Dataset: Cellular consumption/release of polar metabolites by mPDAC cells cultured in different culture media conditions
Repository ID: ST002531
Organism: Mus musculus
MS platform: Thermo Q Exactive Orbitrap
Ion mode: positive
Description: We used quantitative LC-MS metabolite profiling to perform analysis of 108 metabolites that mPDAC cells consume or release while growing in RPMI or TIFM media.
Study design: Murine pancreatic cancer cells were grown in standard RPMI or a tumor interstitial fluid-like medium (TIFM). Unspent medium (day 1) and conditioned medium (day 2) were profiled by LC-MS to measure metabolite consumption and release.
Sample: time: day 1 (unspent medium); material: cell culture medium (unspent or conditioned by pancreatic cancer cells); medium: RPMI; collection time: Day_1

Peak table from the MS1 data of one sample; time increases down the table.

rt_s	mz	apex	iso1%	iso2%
489	189.124	3.1e5	-	-
489	603.162	2.1e5	-	-
489	104.061	1.9e5	-	-
489	464.260	1.8e5	-	-
489	186.096	1.8e5	-	-
489	163.098	1.7e5	-	-
489	532.200	1.7e5	-	-
489	294.450	1.2e5	-	-
489	341.031	1.2e5	-	-
489	365.191	1.2e5	-	-
489	159.113	1.2e5	-	-
489	463.969	1.2e5	-	-
489	115.991	1.1e5	-	-
489	196.049	1.1e5	-	-
489	74.241	6.9e4	-	-
490	182.073	5.3e5	-	-
490	667.302	4.4e5	-	-
490	140.082	3.8e5	-	-
490	305.154	2.5e5	-	-
490	342.195	2.4e5	-	-
490	675.287	2.4e5	-	-
490	674.291	2.1e5	-	-
490	273.091	2.1e5	-	-
490	180.083	2.1e5	-	-
490	553.935	1.8e5	-	-
490	216.067	1.7e5	-	-
490	115.987	1.7e5	-	-
490	526.191	1.6e5	-	-
490	262.067	1.5e5	-	-
490	463.954	1.5e5	-	-
490	182.058	1.4e5	-	-
490	177.116	1.3e5	-	-
490	85.204	1.2e5	-	-
490	98.826	1.2e5	-	-
490	167.046	1.1e5	-	-
490	287.144	1.1e5	-	-
490	184.109	9.6e4	-	-
490	125.920	9.2e4	-	-
490	237.909	9.0e4	-	-
490	166.981	8.3e4	-	-
491	322.168	6.3e5	-	-
491	119.050	5.1e5	-	-
491	503.243	4.7e5	-	-
491	505.262	3.8e5	-	-
491	343.147	3.6e5	-	-
491	250.052	3.1e5	-	-
491	366.187	2.4e5	-	-
491	164.101	2.2e5	-	-
491	360.124	2.2e5	-	-
491	613.194	1.9e5	-	-
491	224.111	1.7e5	-	-
491	338.191	1.6e5	-	-
491	366.132	1.5e5	-	-
491	230.140	1.4e5	-	-
491	608.213	1.3e5	-	-
491	555.238	1.1e5	-	-
491	369.135	9.7e4	-	-
491	224.323	9.5e4	-	-
491	363.118	9.2e4	-	-
491	98.072	8.8e4	-	-
491	405.113	8.7e4	-	-
491	508.223	8.7e4	-	-
493	347.151	4.1e5	-	-
493	393.170	4.1e5	-	-
493	443.169	3.3e5	-	-
493	426.228	2.8e5	-	-
493	183.078	2.4e5	-	-
493	160.097	2.1e5	-	-
493	206.082	2.1e5	-	-
493	391.163	1.9e5	-	-
493	181.109	1.9e5	-	-
493	614.190	1.9e5	-	-
493	526.101	1.9e5	-	-
493	199.181	1.7e5	-	-
493	271.142	1.6e5	-	-
493	280.129	1.4e5	-	-
493	159.625	1.3e5	-	-
493	80.392	1.2e5	-	-
493	638.287	1.2e5	-	-
493	168.069	1.2e5	-	-
493	188.071	1.0e5	-	-
493	133.074	8.2e4	-	-
493	298.177	7.5e4	-	-
494	258.052	3.2e5	-	-
494	337.160	3.1e5	-	-
494	205.128	1.9e5	-	-
494	212.107	1.9e5	-	-
494	170.093	1.9e5	-	-
494	290.270	1.8e5	-	-
494	164.071	1.8e5	-	-
494	212.088	1.7e5	-	-
494	118.066	1.5e5	-	-
494	115.048	8.3e4	-	-
494	144.103	8.0e4	-	-
494	283.045	8.0e4	-	-
494	321.062	7.4e4	-	-
495	182.073	5.4e5	-	-
495	275.104	2.0e5	-	-
495	346.152	1.8e5	-	-
495	638.275	1.8e5	-	-
495	420.213	1.2e5	-	-
495	251.119	1.1e5	-	-
495	260.059	1.1e5	-	-
495	106.046	1.1e5	-	-
495	443.141	1.0e5	-	-
495	130.984	8.9e4	-	-
495	276.108	8.9e4	-	-
495	325.853	8.4e4	-	-
495	94.053	6.8e4	-	-
496	283.052	4.8e5	-	-
496	278.097	4.3e5	-	-
496	214.100	3.0e5	-	-
496	226.046	2.9e5	-	-
496	346.140	2.7e5	-	-
496	193.095	2.6e5	-	-
496	357.071	1.4e5	-	-
496	173.116	1.0e5	-	-
496	212.081	1.0e5	-	-
496	91.054	9.8e4	-	-
496	103.567	7.9e4	-	-
496	330.178	7.8e4	-	-
496	300.244	7.6e4	-	-
496	300.202	7.3e4	-	-
496	79.990	7.1e4	-	-
496	106.075	6.6e4	-	-
496	250.988	6.1e4	-	-
497	261.122	5.5e5	-	-
497	291.169	5.2e5	-	-
497	362.026	4.2e5	16	-
497	212.105	2.1e5	-	-
497	384.008	1.3e5	-	-
497	163.054	1.3e5	-	-
497	86.097	1.0e5	-	-
497	246.243	7.7e4	-	-
497	264.160	7.1e4	-	-
497	416.216	6.2e4	-	-
498	305.177	3.9e5	-	-
498	86.060	3.6e5	-	-
498	315.159	3.1e5	-	-
498	285.048	1.1e5	-	-
498	215.103	8.9e4	-	-
498	180.045	8.7e4	-	-
498	213.124	7.4e4	-	-
498	208.128	7.3e4	-	-
498	212.113	7.0e4	-	-
498	240.171	6.4e4	-	-
498	246.171	6.3e4	-	-
498	74.060	5.9e4	-	-
498	192.139	5.6e4	-	-
498	210.088	5.1e4	-	-
500	294.156	9.4e4	-	-
500	190.050	5.0e4	-	-
501	267.119	3.1e5	-	-
501	250.140	2.4e5	-	-
501	130.060	7.9e4	-	-
501	199.108	6.8e4	-	-
501	340.349	6.4e4	-	-
501	526.433	5.6e4	-	-
501	172.153	5.3e4	-	-
501	214.181	4.5e4	-	-
502	249.137	1.3e5	-	-
502	226.108	1.1e5	-	-
503	226.141	1.2e5	-	-
503	198.124	5.4e4	-	-
503	145.986	5.1e4	-	-
504	168.124	7.3e4	-	-
504	224.134	7.2e4	-	-
504	272.182	5.1e4	-	-
506	282.119	1.2e5	-	-
507	181.100	8.1e4	-	-
507	216.124	7.1e4	-	-
507	422.870	4.7e4	-	-
507	119.082	4.4e4	-	-
507	174.077	4.3e4	-	-
508	162.113	5.6e5	8	-
508	230.124	7.4e4	-	-
508	138.092	5.7e4	-	-
508	173.118	5.4e4	-	-
508	292.153	5.3e4	-	-
508	183.161	4.6e4	-	-
508	101.108	4.6e4	-	-
508	284.197	4.3e4	-	-
509	169.137	6.2e5	-	-
509	262.144	9.4e4	-	-
509	264.167	7.0e4	-	-
509	171.121	4.8e4	-	-
509	247.167	4.4e4	-	-
510	384.157	2.9e5	-	-
510	196.119	6.4e4	-	-
510	229.094	5.3e4	-	-
510	168.133	5.1e4	-	-
510	91.113	4.4e4	-	-
512	342.203	1.1e5	-	-
512	233.114	9.9e4	-	-
512	226.083	7.9e4	-	-
512	299.157	6.2e4	-	-
512	441.406	5.1e4	-	-
512	125.108	4.6e4	-	-
513	146.118	5.5e4	-	-
514	240.176	1.5e5	-	-
514	212.150	5.7e4	-	-
514	203.140	4.3e4	-	-
515	223.157	3.7e5	-	-
515	295.173	2.2e5	-	-
515	950.822	8.3e4	-	-
515	251.076	8.0e4	-	-
515	212.068	6.6e4	-	-
515	638.283	5.9e4	-	-
515	168.097	5.8e4	-	-
515	234.918	5.0e4	-	-
517	182.132	1.4e5	-	-
517	318.130	1.4e5	-	-
517	176.092	1.3e5	-	-
517	398.173	1.2e5	-	-
517	285.225	9.2e4	-	-
517	89.071	6.6e4	-	-
518	330.170	1.2e5	-	-
518	147.023	7.5e4	-	-
518	244.080	5.3e4	-	-
518	610.264	4.7e4	-	-
518	250.192	4.4e4	-	-
519	294.119	7.8e4	-	-
519	292.086	7.4e4	-	-
519	192.087	7.0e4	-	-
519	310.096	6.5e4	-	-
519	180.102	6.0e4	-	-
519	105.068	5.3e4	-	-
519	350.088	5.1e4	-	-
519	202.108	4.5e4	-	-
519	600.850	4.2e4	-	-
520	180.116	3.5e5	-	-
520	372.292	2.4e5	-	-
520	203.053	2.2e5	-	-
520	175.108	1.6e5	-	-
520	394.353	7.4e4	-	-
520	238.072	6.9e4	-	-
520	215.034	6.6e4	-	-
520	76.030	6.0e4	-	-
520	522.873	6.0e4	-	-
520	174.113	5.4e4	-	-
520	237.129	5.4e4	-	-
520	195.048	5.3e4	-	-
520	865.306	4.4e4	-	-
520	156.040	4.3e4	-	-
521	149.027	3.6e5	-	-
521	172.070	1.3e5	-	-
521	322.911	1.3e5	-	-
521	104.075	1.1e5	-	-
521	255.147	7.3e4	-	-
521	186.650	6.3e4	-	-
521	167.053	5.4e4	-	-
521	107.081	4.6e4	-	-
521	141.079	4.5e4	-	-
521	227.133	4.5e4	-	-
521	243.134	4.2e4	-	-
523	170.067	5.6e5	-	-
523	188.036	2.7e5	-	-
523	277.200	2.0e5	-	-
523	400.888	1.9e5	-	-
523	162.097	1.2e5	-	-
523	348.178	9.3e4	-	-
523	256.082	8.1e4	-	-
523	149.111	7.7e4	-	-
523	156.139	5.3e4	-	-
523	105.068	4.9e4	-	-
523	253.160	4.9e4	-	-
523	395.167	4.6e4	-	-
523	153.041	4.5e4	-	-
524	252.139	2.4e5	-	-
524	104.075	1.4e5	-	-
524	168.946	1.0e5	-	-
524	228.099	7.4e4	-	-
524	450.842	4.9e4	-	-
524	167.082	4.5e4	-	-
524	92.071	4.5e4	-	-
524	140.082	4.3e4	-	-
524	360.324	4.2e4	-	-
525	156.077	4.9e5	9	-
525	139.018	1.7e5	-	-
525	243.109	9.3e4	-	-
525	144.928	6.2e4	-	-
525	169.098	5.2e4	-	-
525	203.103	4.9e4	-	-
525	865.323	4.4e4	-	-
526	128.954	4.8e5	-	-
526	261.139	1.1e5	-	-
526	104.068	9.9e4	-	-
526	951.045	7.3e4	-	-
526	638.294	5.1e4	-	-
527	319.172	7.3e4	-	-
527	229.130	6.8e4	-	-
527	130.062	4.9e4	-	-
527	182.048	4.8e4	-	-
527	238.200	4.5e4	-	-
529	146.082	2.8e5	-	-
529	262.125	5.7e4	-	-
529	399.892	5.1e4	-	-
530	150.634	1.0e5	-	-
530	950.933	7.2e4	-	-
530	122.027	6.8e4	-	-
530	154.117	5.5e4	-	-
530	145.986	4.9e4	-	-
531	168.077	4.6e5	7	-
531	217.111	1.2e5	-	-
531	234.118	8.7e4	-	-
531	241.130	5.4e4	-	-
531	198.190	5.3e4	-	-
531	211.089	4.5e4	-	-
532	289.153	4.1e5	-	-
532	180.087	1.9e5	-	-
532	300.260	1.5e5	-	-
532	211.130	1.1e5	-	-
532	174.097	8.8e4	-	-
532	280.154	8.0e4	-	-
532	247.129	7.9e4	-	-
532	189.088	7.6e4	-	-
532	266.127	6.1e4	-	-
532	104.076	5.5e4	-	-
532	159.574	5.5e4	-	-
532	240.087	5.3e4	-	-
532	187.108	5.1e4	-	-
532	104.081	4.9e4	-	-
532	401.888	4.8e4	-	-
533	231.146	4.8e5	8	-
533	136.043	3.5e5	-	-
533	283.141	2.1e5	18	-
533	263.135	1.1e5	-	-
533	104.075	9.8e4	-	-
533	147.077	8.4e4	-	-
533	299.204	7.3e4	-	-
533	173.104	5.4e4	-	-
533	106.046	4.6e4	-	-
533	476.858	4.5e4	-	-
533	192.144	4.5e4	-	-
535	357.135	1.4e5	-	-
535	212.114	1.2e5	-	-
535	253.079	1.0e5	-	-
535	197.151	7.1e4	-	-
535	337.135	5.5e4	-	-
535	171.121	4.7e4	-	-
536	291.119	6.5e4	-	-
536	284.135	4.9e4	-	-
536	292.153	4.6e4	-	-
536	138.907	4.6e4	-	-
537	172.097	1.0e5	-	-
538	309.130	6.3e5	13	-
538	320.167	5.3e5	-	-
538	301.151	1.4e5	-	-
539	280.166	2.0e5	18	-
539	205.069	1.1e5	-	-
539	376.898	1.0e5	-	-
539	720.981	6.9e4	-	-
541	687.203	2.2e5	-	-
541	716.026	2.1e5	-	-
541	714.029	1.4e5	-	-
541	722.978	9.6e4	-	-
541	724.975	8.4e4	-	-
541	724.014	6.0e4	-	-
541	265.159	4.5e4	-	-
541	726.972	4.4e4	-	-
541	318.940	4.2e4	-	-
542	718.023	2.5e5	-	-
542	720.020	2.1e5	-	-
542	722.017	1.3e5	-	-
543	264.108	6.1e5	-	-
545	444.057	5.8e4	-	-
547	353.233	1.0e5	-	-
547	446.054	7.3e4	-	-
547	336.054	7.1e4	-	-
547	226.069	7.1e4	-	-
547	448.052	5.0e4	-	-
548	707.076	1.6e5	-	-
548	338.051	1.1e5	-	-
548	874.074	1.1e5	89	73
548	721.055	1.1e5	-	-
548	340.048	9.8e4	-	-
548	499.057	6.9e4	-	-
548	79.229	5.6e4	-	-
548	605.063	5.4e4	-	-
548	551.063	4.9e4	-	-
548	497.060	4.8e4	-	-
548	79.451	4.5e4	-	-
549	873.076	1.1e5	-	-
549	872.077	9.0e4	-	-
549	552.061	7.1e4	-	-
549	313.984	7.0e4	-	-
549	607.061	5.7e4	-	-
549	553.060	5.7e4	-	-
549	501.055	5.5e4	-	-
549	179.041	4.9e4	-	-
549	79.007	4.9e4	-	-
549	285.048	4.6e4	-	-
550	554.057	7.4e4	-	-
550	198.011	6.6e4	-	-
550	871.078	5.2e4	-	-
550	177.044	4.6e4	-	-
553	200.165	8.5e4	-	-
553	265.112	7.6e4	-	-
553	178.109	6.8e4	-	-
554	227.125	5.3e5	-	-
